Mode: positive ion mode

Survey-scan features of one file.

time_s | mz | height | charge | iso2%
136 | 390.213 | 5.9e3 | - | -
136 | 90.526 | 4.4e3 | - | -
136 | 586.337 | 4.4e3 | 2 | -
136 | 270.191 | 4.1e3 | - | -
136 | 99.527 | 3.8e3 | - | -
136 | 192.050 | 3.7e3 | - | -
136 | 312.024 | 3.5e3 | - | -
136 | 286.975 | 3.4e3 | - | -
136 | 461.244 | 3.4e3 | - | -
136 | 279.096 | 6.8e3 | - | -
136 | 312.184 | 5.5e3 | - | -
136 | 476.756 | 2.4e4 | 2 | -
136 | 910.328 | 5.2e3 | 2 | -
136 | 899.335 | 4.2e3 | 2 | -
136 | 495.730 | 3.7e3 | 2 | -
137 | 476.761 | 2.4e4 | - | -
137 | 318.177 | 1.8e4 | 3 | -
137 | 253.118 | 7.4e3 | - | -
137 | 872.327 | 7.1e3 | 2 | -
137 | 330.823 | 4.9e3 | - | -
137 | 367.147 | 3.6e3 | - | -
137 | 502.253 | 3.3e3 | - | -
137 | 113.964 | 2.2e4 | - | -
137 | 326.095 | 7.7e3 | - | -
137 | 215.093 | 5.7e3 | - | -
137 | 340.684 | 9.7e3 | 2 | -
137 | 397.706 | 7.1e3 | 2 | -
137 | 366.190 | 5.0e3 | 3 | -
137 | 372.193 | 3.8e3 | - | -
138 | 220.026 | 6.1e3 | - | -
138 | 446.261 | 5.8e3 | - | -
138 | 218.977 | 4.3e3 | - | -
138 | 359.657 | 3.9e3 | - | -
138 | 316.052 | 3.9e3 | - | -
138 | 557.788 | 3.1e3 | 2 | -
138 | 139.018 | 8.5e3 | - | -
138 | 239.149 | 6.6e3 | - | -
138 | 290.945 | 5.6e3 | - | -
138 | 231.169 | 3.9e3 | - | -
138 | 382.207 | 3.6e3 | 2 | -
138 | 353.217 | 3.2e3 | - | -
138 | 123.041 | 1.1e4 | - | -
138 | 184.002 | 1.0e4 | - | -
138 | 112.979 | 9.9e3 | - | -
138 | 272.933 | 6.8e3 | - | -
138 | 136.062 | 6.4e3 | - | -
138 | 232.928 | 5.7e3 | - | -
138 | 239.966 | 5.5e3 | - | -
138 | 81.521 | 5.3e3 | - | -
138 | 134.117 | 5.0e3 | - | -
138 | 202.013 | 4.9e3 | - | -
138 | 231.907 | 4.8e3 | - | -
138 | 198.940 | 4.2e3 | - | -
138 | 112.006 | 3.4e3 | - | -
138 | 101.951 | 3.4e3 | - | -
138 | 375.185 | 9.9e3 | - | -
138 | 408.732 | 9.4e3 | - | -
138 | 494.260 | 9.1e3 | - | -
138 | 494.007 | 8.6e3 | 2 | -
138 | 237.159 | 4.7e3 | - | -
138 | 395.410 | 4.3e3 | - | -
139 | 355.057 | 6.6e3 | 1 | -
139 | 289.153 | 6.2e3 | - | -
139 | 276.069 | 1.5e4 | - | -
139 | 348.176 | 7.5e3 | - | -
139 | 308.022 | 3.8e3 | - | -
139 | 515.110 | 3.6e3 | - | -
139 | 300.040 | 3.3e3 | - | -
139 | 375.033 | 3.2e3 | - | -
140 | 273.071 | 1.6e4 | - | -
140 | 341.012 | 1.5e4 | 1 | -
140 | 689.670 | 1.3e4 | 1 | -
140 | 673.195 | 1.2e4 | 2 | -
140 | 680.359 | 8.7e3 | 1 | -
140 | 531.085 | 7.8e3 | 1 | -
140 | 707.175 | 7.6e3 | 1 | -
140 | 346.222 | 7.4e3 | - | -
140 | 583.048 | 7.3e3 | 1 | -
140 | 279.092 | 7.3e3 | - | -
140 | 249.062 | 5.8e3 | - | -
140 | 425.099 | 5.1e3 | - | -
140 | 387.063 | 5.0e3 | 2 | -
140 | 471.158 | 4.7e3 | - | -
140 | 692.183 | 4.6e3 | 1 | -
140 | 697.157 | 4.4e3 | 2 | -
140 | 899.257 | 4.1e3 | 1 | -
140 | 451.132 | 4.0e3 | - | -
140 | 224.069 | 3.5e3 | - | -
140 | 904.738 | 3.2e3 | 2 | -
140 | 141.057 | 2.2e4 | - | -
140 | 431.155 | 2.0e4 | 1 | -
140 | 345.089 | 1.9e4 | 2 | -
140 | 140.050 | 1.9e4 | - | -
140 | 635.245 | 1.8e4 | 1 | 27
140 | 545.101 | 1.7e4 | 1 | -
140 | 568.151 | 1.7e4 | 2 | -
140 | 681.182 | 1.5e4 | 2 | -
140 | 469.115 | 1.4e4 | 1 | -
140 | 560.162 | 1.4e4 | 2 | -
140 | 458.121 | 1.3e4 | 2 | -
140 | 191.629 | 1.3e4 | - | -
140 | 134.059 | 1.3e4 | - | -
140 | 463.106 | 1.2e4 | 1 | -
140 | 697.492 | 1.1e4 | 1 | -
140 | 89.039 | 1.0e4 | - | -
140 | 447.348 | 1.0e4 | - | -
140 | 243.184 | 9.8e3 | - | -
140 | 128.061 | 7.5e3 | - | -
140 | 877.278 | 7.4e3 | 1 | 39
140 | 127.054 | 7.0e3 | - | -
140 | 471.336 | 6.8e3 | - | -
140 | 915.239 | 6.8e3 | 1 | -
140 | 474.092 | 5.9e3 | 2 | -
140 | 666.189 | 5.2e3 | 1 | -
140 | 349.250 | 4.6e3 | 3 | -
140 | 157.078 | 4.4e3 | - | -
140 | 825.082 | 4.3e3 | 1 | -
140 | 305.021 | 4.0e3 | - | -
140 | 787.130 | 3.9e3 | - | -
140 | 529.126 | 3.9e3 | - | -
140 | 670.699 | 3.7e3 | - | -
140 | 168.081 | 3.7e3 | - | -
140 | 541.189 | 3.6e3 | - | -
140 | 662.206 | 3.6e3 | 2 | -
140 | 103.054 | 3.5e3 | - | -
140 | 430.106 | 3.5e3 | - | -
140 | 252.051 | 6.4e3 | - | -
140 | 548.079 | 4.4e3 | - | -
140 | 407.172 | 4.4e3 | 1 | -
140 | 492.313 | 4.2e3 | - | -
140 | 337.601 | 3.1e3 | - | -
141 | 306.038 | 2.3e4 | - | -
141 | 302.082 | 9.9e3 | - | -
141 | 503.178 | 7.5e3 | - | -
141 | 395.559 | 4.3e3 | - | -
141 | 142.542 | 3.9e3 | - | -
141 | 379.075 | 3.6e3 | - | -
141 | 357.023 | 3.5e3 | - | -
141 | 215.560 | 3.5e3 | - | -
141 | 389.203 | 3.2e3 | - | -
141 | 373.003 | 1.1e4 | - | -
141 | 262.146 | 9.5e3 | - | -
141 | 235.671 | 4.7e3 | - | -
141 | 299.092 | 4.7e3 | - | -
141 | 193.522 | 4.1e3 | - | -
141 | 337.139 | 7.9e3 | 1 | -
141 | 319.131 | 4.2e3 | - | -
142 | 293.113 | 5.1e3 | - | -
142 | 211.143 | 4.1e3 | - | -
142 | 410.228 | 1.2e4 | 2 | -
142 | 177.954 | 7.6e3 | - | -
142 | 297.171 | 4.4e3 | - | -
142 | 421.217 | 3.2e3 | - | -
143 | 441.332 | 9.6e3 | - | -
143 | 577.258 | 9.4e3 | 1 | -
143 | 221.172 | 8.2e3 | - | -
143 | 297.176 | 4.4e3 | - | -
143 | 432.208 | 3.7e3 | 2 | -
143 | 126.989 | 4.8e3 | - | -
143 | 236.999 | 4.7e3 | - | -
143 | 304.187 | 4.4e3 | - | -
143 | 376.170 | 3.3e3 | - | -
143 | 195.960 | 3.2e3 | - | -
143 | 114.092 | 1.7e4 | - | -
143 | 332.180 | 3.9e3 | - | -
143 | 198.044 | 3.9e3 | - | -
143 | 159.969 | 3.3e3 | - | -
143 | 182.080 | 3.3e3 | - | -
143 | 438.257 | 1.1e4 | 2 | -
143 | 292.506 | 8.8e3 | 3 | -
143 | 236.070 | 4.9e3 | - | -
144 | 281.106 | 2.2e4 | - | -
144 | 218.977 | 4.2e3 | - | -
144 | 79.019 | 3.2e3 | - | -
144 | 413.141 | 1.6e4 | - | -
144 | 185.023 | 6.5e3 | - | -
144 | 576.289 | 4.7e3 | 2 | -
144 | 136.062 | 3.5e3 | - | -
144 | 173.928 | 3.1e3 | - | -
144 | 141.959 | 1.1e4 | - | -
144 | 521.285 | 6.7e3 | 2 | -
144 | 341.861 | 4.0e3 | - | -
145 | 215.093 | 5.6e3 | - | -
145 | 150.052 | 4.6e3 | - | -
145 | 342.194 | 4.4e3 | - | -
145 | 244.120 | 2.0e4 | - | -
145 | 299.092 | 1.4e4 | - | -
145 | 317.101 | 5.2e3 | - | -
145 | 259.143 | 4.7e3 | 1 | -
145 | 211.106 | 4.6e3 | - | -
145 | 198.542 | 3.8e3 | - | -
145 | 362.193 | 1.4e4 | 1 | -
145 | 390.185 | 5.9e3 | - | -
145 | 439.178 | 4.9e3 | - | -
145 | 448.571 | 4.3e3 | - | -
145 | 442.564 | 3.9e3 | - | -
146 | 231.169 | 1.6e4 | - | -
146 | 362.188 | 1.3e4 | 1 | -
146 | 471.787 | 4.1e3 | - | -
146 | 288.169 | 9.5e3 | - | -
